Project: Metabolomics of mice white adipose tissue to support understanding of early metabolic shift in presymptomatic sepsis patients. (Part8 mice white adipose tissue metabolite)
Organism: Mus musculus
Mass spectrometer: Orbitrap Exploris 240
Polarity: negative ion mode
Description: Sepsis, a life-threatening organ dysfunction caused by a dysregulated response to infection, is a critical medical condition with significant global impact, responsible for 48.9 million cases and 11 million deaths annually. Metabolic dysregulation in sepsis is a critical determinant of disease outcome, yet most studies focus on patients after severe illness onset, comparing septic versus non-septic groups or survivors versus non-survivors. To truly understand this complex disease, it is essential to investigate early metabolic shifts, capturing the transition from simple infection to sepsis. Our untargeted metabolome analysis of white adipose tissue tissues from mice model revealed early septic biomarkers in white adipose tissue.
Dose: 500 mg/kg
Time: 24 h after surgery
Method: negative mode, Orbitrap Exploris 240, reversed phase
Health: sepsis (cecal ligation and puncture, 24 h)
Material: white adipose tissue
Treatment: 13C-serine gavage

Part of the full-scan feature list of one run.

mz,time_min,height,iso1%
236.759,0.24,6.3e4,-
178.880,0.25,7.2e4,-
255.770,0.25,5.3e4,-
461.795,0.26,1.3e5,-
212.882,0.29,5.3e4,-
416.797,0.30,8.2e4,-
346.865,0.43,5.0e4,-
133.907,0.49,9.6e4,-
102.949,0.53,2.9e5,-
463.794,0.56,1.1e5,27
315.864,0.58,1.2e5,-
133.907,0.58,1.1e5,-
102.949,0.64,3.4e5,-
146.923,0.68,1.4e5,-
133.907,0.68,1.3e5,-
123.878,0.70,9.5e4,-
219.863,0.71,1.8e5,-
242.888,0.72,5.7e4,-
187.874,0.74,2.0e5,-
161.850,0.74,2.0e5,-
163.847,0.74,1.9e5,-
209.834,0.74,1.6e5,-
189.871,0.74,1.6e5,-
129.936,0.74,1.4e5,-
213.873,0.74,1.0e5,-
143.884,0.74,9.8e4,-
197.808,0.74,7.5e4,-
145.881,0.74,6.1e4,-
173.926,0.74,6.1e4,-
165.844,0.74,5.9e4,-
228.846,0.74,5.4e4,-
248.904,0.75,8.7e4,-
195.811,0.75,6.1e4,-
255.822,0.78,4.9e4,-
148.879,0.81,7.5e4,-
293.885,0.81,7.0e4,-
352.853,0.81,6.8e4,-
102.934,0.85,8.0e4,-
238.875,0.88,1.1e5,-
265.890,0.88,6.5e4,-
68.996,0.91,3.6e5,-
188.908,0.91,5.8e4,-
270.866,0.91,5.6e4,-
136.910,0.92,3.9e5,-
344.866,0.92,3.7e5,13
170.941,0.92,3.5e5,-
336.859,0.92,3.3e5,10
239.903,0.92,3.3e5,-
163.941,0.92,3.3e5,-
126.881,0.92,3.3e5,-
170.871,0.92,2.8e5,-
233.931,0.92,2.1e5,-
128.878,0.92,2.0e5,-
154.947,0.92,1.8e5,-
143.935,0.92,1.6e5,-
196.941,0.92,1.6e5,-
138.907,0.92,1.2e5,-
159.869,0.92,1.2e5,-
197.940,0.92,1.1e5,-
200.933,0.92,1.0e5,-
153.900,0.92,1.0e5,-
248.887,0.92,9.6e4,-
308.865,0.92,9.5e4,-
92.920,0.92,9.3e4,-
199.936,0.92,8.0e4,-
163.929,0.92,7.8e4,-
193.877,0.92,7.4e4,-
258.916,0.92,7.4e4,-
275.880,0.92,7.1e4,-
209.927,0.92,7.0e4,-
336.836,0.92,7.0e4,-
210.885,0.92,6.6e4,-
285.909,0.92,6.3e4,-
611.718,0.92,6.1e4,25
142.947,0.92,5.8e4,-
212.882,0.92,5.7e4,-
343.870,0.92,5.2e4,-
159.916,0.92,5.0e4,-
229.874,0.93,3.4e5,-
199.899,0.93,2.3e5,-
179.936,0.93,2.2e5,-
153.913,0.93,2.0e5,-
133.907,0.93,1.4e5,-
91.912,0.93,1.1e5,-
155.910,0.93,6.6e4,-
161.926,0.93,5.9e4,-
185.884,0.93,5.7e4,-
117.936,0.93,5.6e4,-
123.902,0.94,1.9e5,-
223.902,0.94,1.6e5,-
275.919,0.94,7.9e4,-
215.926,0.94,6.5e4,-
303.913,0.94,5.7e4,-
141.912,0.94,5.4e4,-
265.851,0.94,5.3e4,-
172.868,0.95,2.0e5,-
164.836,0.95,1.3e5,-
182.897,0.95,1.3e5,-
349.868,0.95,7.0e4,23
169.907,0.95,6.9e4,-
342.871,0.95,5.9e4,-
240.855,0.95,5.4e4,-
160.842,0.96,3.9e5,-
128.878,0.96,2.1e5,-
326.830,0.96,1.5e5,-
334.838,0.96,1.5e5,-
187.861,0.96,1.4e5,-
197.890,0.96,1.1e5,-
189.858,0.96,9.4e4,-
183.848,0.96,9.0e4,-
238.858,0.96,6.7e4,-
498.785,0.96,6.5e4,-
185.845,0.96,6.4e4,-
149.887,0.96,5.7e4,-
335.862,0.96,5.5e4,-
256.955,0.98,3.9e5,-
246.965,0.98,1.3e5,-
210.950,0.98,1.3e5,-
228.960,0.98,1.2e5,-
162.983,1.00,1.6e5,-
150.983,1.00,1.6e5,-
220.909,1.00,7.3e4,-
466.816,1.00,6.4e4,-
205.936,1.01,7.3e4,-
275.906,1.01,7.1e4,-
237.930,1.01,5.8e4,-
328.894,1.01,5.5e4,-
103.920,1.01,5.3e4,-
320.886,1.02,3.7e5,9
312.903,1.02,2.9e5,15
548.852,1.02,2.8e5,-
131.984,1.02,2.4e5,-
532.875,1.02,1.9e5,37
316.898,1.02,1.6e5,-
154.933,1.02,1.6e5,-
450.844,1.02,1.2e5,-
564.828,1.02,1.2e5,20
305.909,1.02,9.0e4,-
386.939,1.02,8.5e4,38
308.906,1.02,8.4e4,-
118.966,1.02,8.2e4,-
365.884,1.02,8.1e4,-
284.908,1.02,8.1e4,-
102.989,1.02,7.7e4,-
150.954,1.02,7.1e4,-
678.810,1.02,6.6e4,-
516.897,1.02,6.5e4,47
289.949,1.02,6.3e4,-
292.929,1.02,6.0e4,-
260.919,1.02,5.8e4,-
340.946,1.02,5.5e4,-
286.905,1.02,5.4e4,-
792.791,1.02,5.4e4,-
405.864,1.02,5.2e4,-
320.848,1.02,5.1e4,-
307.907,1.02,5.0e4,-
302.874,1.03,3.7e5,14
306.869,1.03,2.3e5,19
144.904,1.03,1.8e5,-
110.943,1.03,1.3e5,-
325.881,1.03,1.2e5,-
190.891,1.03,1.1e5,-
100.914,1.03,1.1e5,-
276.876,1.03,1.1e5,-
102.911,1.03,1.1e5,-
274.879,1.03,1.1e5,-
327.877,1.03,1.0e5,-
328.880,1.03,1.0e5,-
306.907,1.03,9.7e4,-
156.930,1.03,9.6e4,-
188.894,1.03,9.2e4,-
112.940,1.03,7.9e4,-
318.852,1.03,7.1e4,-
278.875,1.03,7.0e4,-
268.913,1.03,6.6e4,-
334.824,1.03,6.5e4,-
148.900,1.03,6.5e4,-
330.877,1.03,6.1e4,-
317.886,1.03,5.8e4,36
104.910,1.03,5.3e4,-
136.872,1.04,3.0e5,-
170.833,1.04,2.9e5,-
134.875,1.04,2.7e5,-
294.880,1.04,1.6e5,-
180.862,1.04,1.6e5,-
172.830,1.04,1.5e5,-
178.865,1.04,1.4e5,-
138.869,1.04,8.9e4,-
182.859,1.04,6.8e4,-
306.829,1.04,5.5e4,-
336.821,1.04,5.2e4,-
625.187,1.05,2.7e5,-
226.966,1.06,3.0e5,-
121.913,1.07,2.7e5,-
242.944,1.07,2.5e5,-
199.070,1.07,2.2e5,-
394.891,1.07,1.8e5,-
258.916,1.07,1.3e5,-
131.083,1.07,9.6e4,-
130.958,1.08,2.6e5,-
327.010,1.08,2.4e5,-
145.098,1.08,2.3e5,-
342.984,1.08,1.7e5,-
326.904,1.08,1.6e5,-
580.806,1.08,1.4e5,-
84.991,1.08,8.5e4,-
196.894,1.08,6.8e4,-
216.928,1.10,3.0e5,-
198.918,1.10,2.2e5,-
176.936,1.10,2.1e5,-
194.946,1.10,9.8e4,-
98.974,1.10,8.9e4,-
356.999,1.10,6.8e4,-
333.059,1.11,1.6e5,-
378.981,1.11,6.9e4,-
132.946,1.12,3.3e5,-
168.991,1.12,1.3e5,-
136.910,1.12,1.1e5,-
289.033,1.12,1.1e5,-
258.039,1.12,9.3e4,-
203.087,1.13,2.6e5,-
191.995,1.13,2.2e5,-
199.937,1.13,1.1e5,-
221.060,1.13,9.7e4,-
201.071,1.14,2.4e5,-
88.040,1.14,1.6e5,-
79.958,1.14,1.6e5,-
221.984,1.14,1.5e5,-
124.013,1.14,1.3e5,-
177.845,1.14,1.3e5,-
138.860,1.14,1.2e5,-
203.074,1.14,1.1e5,-
115.004,1.14,1.0e5,-
147.030,1.15,3.5e5,-
180.813,1.15,2.9e5,-
191.067,1.15,2.4e5,-
165.844,1.15,1.9e5,-
269.938,1.15,1.8e5,-
257.982,1.15,1.7e5,-
176.817,1.16,3.4e5,-
127.870,1.16,2.8e5,-
129.019,1.16,2.2e5,-
108.013,1.16,1.5e5,-
87.009,1.16,1.2e5,-
203.844,1.16,1.0e5,-
209.030,1.16,9.0e4,-
267.072,1.16,7.6e4,-
216.135,1.16,6.7e4,-
96.960,1.17,3.8e5,-
255.822,1.17,3.5e5,-
257.819,1.17,3.2e5,-
275.821,1.17,2.9e5,-
218.078,1.17,2.2e5,-
217.866,1.17,1.9e5,-
259.816,1.17,1.5e5,-
161.057,1.17,1.0e5,-
233.930,1.18,3.0e5,-
215.869,1.18,2.9e5,-
189.940,1.18,2.6e5,-
141.936,1.18,2.5e5,-
449.108,1.18,2.2e5,-
142.944,1.18,1.9e5,-
129.936,1.18,1.9e5,-
221.903,1.18,1.6e5,-
201.052,1.18,1.5e5,-
177.913,1.18,1.3e5,-
166.018,1.18,1.1e5,-
236.078,1.18,1.0e5,-
133.014,1.18,7.7e4,-
103.004,1.18,5.7e4,-
91.004,1.18,5.2e4,-
176.942,1.18,4.9e4,-
302.073,1.19,3.8e5,-
248.922,1.19,3.0e5,-
168.836,1.19,1.2e5,-
285.990,1.19,1.1e5,-
242.916,1.19,9.5e4,-
204.932,1.19,9.1e4,-
183.848,1.19,8.2e4,-
213.049,1.19,8.1e4,-
331.996,1.19,7.8e4,-
158.931,1.19,6.2e4,-
159.030,1.19,5.5e4,-
202.929,1.19,5.3e4,-
100.934,1.19,5.3e4,-
202.084,1.20,3.6e5,-
74.025,1.20,3.3e5,-
277.051,1.20,1.7e5,-
124.991,1.20,1.2e5,-
258.979,1.20,1.2e5,-
299.919,1.20,7.7e4,-
243.028,1.20,5.2e4,-
175.942,1.22,3.7e5,-
189.052,1.22,3.3e5,-
131.083,1.22,2.6e5,-
186.934,1.22,2.5e5,-
292.073,1.22,2.2e5,-
402.165,1.22,1.9e5,-
559.205,1.22,1.5e5,-
354.074,1.22,1.4e5,-
205.035,1.22,1.3e5,-
381.110,1.22,9.8e4,-
157.872,1.22,9.7e4,-
85.947,1.22,7.3e4,-
163.025,1.22,7.2e4,-
231.920,1.22,6.9e4,-
286.974,1.23,3.0e5,21
246.073,1.23,2.1e5,-
383.100,1.23,1.8e5,-
353.090,1.23,1.4e5,-
171.041,1.23,1.3e5,-
315.081,1.23,9.5e4,-
152.996,1.23,9.4e4,-
402.026,1.23,8.7e4,-
274.141,1.23,6.2e4,-
294.069,1.23,5.8e4,-
180.060,1.23,5.3e4,-
135.030,1.24,3.3e5,-
228.799,1.24,3.2e5,-
323.079,1.24,2.2e5,11
245.971,1.24,2.2e5,-
300.049,1.24,1.2e5,-
253.050,1.24,1.1e5,-
259.105,1.24,1.1e5,-
347.018,1.24,9.7e4,-
368.109,1.24,6.8e4,-
346.011,1.24,5.0e4,-
201.981,1.24,5.0e4,-
235.942,1.25,3.5e5,-
237.939,1.25,1.0e5,-
270.911,1.25,8.0e4,-
247.810,1.26,1.5e5,-
247.057,1.26,1.2e5,-
229.047,1.26,1.1e5,-
183.848,1.26,1.0e5,-
427.127,1.26,9.5e4,-
249.808,1.26,6.5e4,-
276.058,1.26,5.7e4,-
367.105,1.27,4.0e5,-
120.013,1.27,3.1e5,-
293.049,1.27,3.0e5,10
244.878,1.27,2.2e5,-
213.017,1.27,1.7e5,-
239.078,1.27,1.4e5,-
353.070,1.27,1.3e5,-
157.845,1.27,1.2e5,-
366.109,1.27,9.9e4,-
139.985,1.27,9.2e4,-
209.908,1.27,8.6e4,-
397.116,1.27,6.2e4,-
194.103,1.28,3.3e5,-
124.007,1.28,2.7e5,-
260.089,1.28,1.8e5,-
101.024,1.28,1.4e5,-
71.014,1.28,1.1e5,-
209.067,1.28,1.1e5,-
323.060,1.28,9.7e4,-
161.046,1.28,9.3e4,-
113.024,1.28,9.2e4,-
247.041,1.28,7.6e4,-
181.072,1.28,5.8e4,-
143.035,1.28,5.5e4,-
162.077,1.29,1.1e5,-
116.035,1.29,8.8e4,-
308.099,1.29,8.1e4,-
272.055,1.30,2.9e5,-
205.083,1.30,2.7e5,-
233.078,1.30,2.0e5,13
267.945,1.30,1.8e5,-
174.089,1.30,1.4e5,-
131.083,1.30,1.3e5,-
350.071,1.30,1.2e5,-
236.078,1.30,1.1e5,-
274.052,1.30,1.0e5,-
159.870,1.30,8.5e4,-
293.013,1.30,5.5e4,-
164.039,1.30,4.9e4,-
163.847,1.32,3.9e5,-
161.850,1.32,3.7e5,-
209.834,1.32,3.2e5,-
244.142,1.32,2.2e5,-
165.844,1.32,1.1e5,-
339.898,1.32,9.9e4,-
341.895,1.32,9.6e4,-
129.867,1.32,8.1e4,-
189.870,1.32,6.9e4,-
207.045,1.32,6.0e4,-
335.929,1.32,5.8e4,-
203.845,1.32,5.4e4,-
179.841,1.32,5.2e4,-
237.934,1.33,2.5e5,-
201.802,1.33,1.6e5,-
308.971,1.33,1.6e5,-
158.847,1.33,1.6e5,-
189.858,1.33,1.4e5,-
277.905,1.33,1.2e5,-
185.845,1.33,1.2e5,-
271.915,1.33,1.1e5,-
166.833,1.33,1.1e5,-
239.931,1.33,7.5e4,-
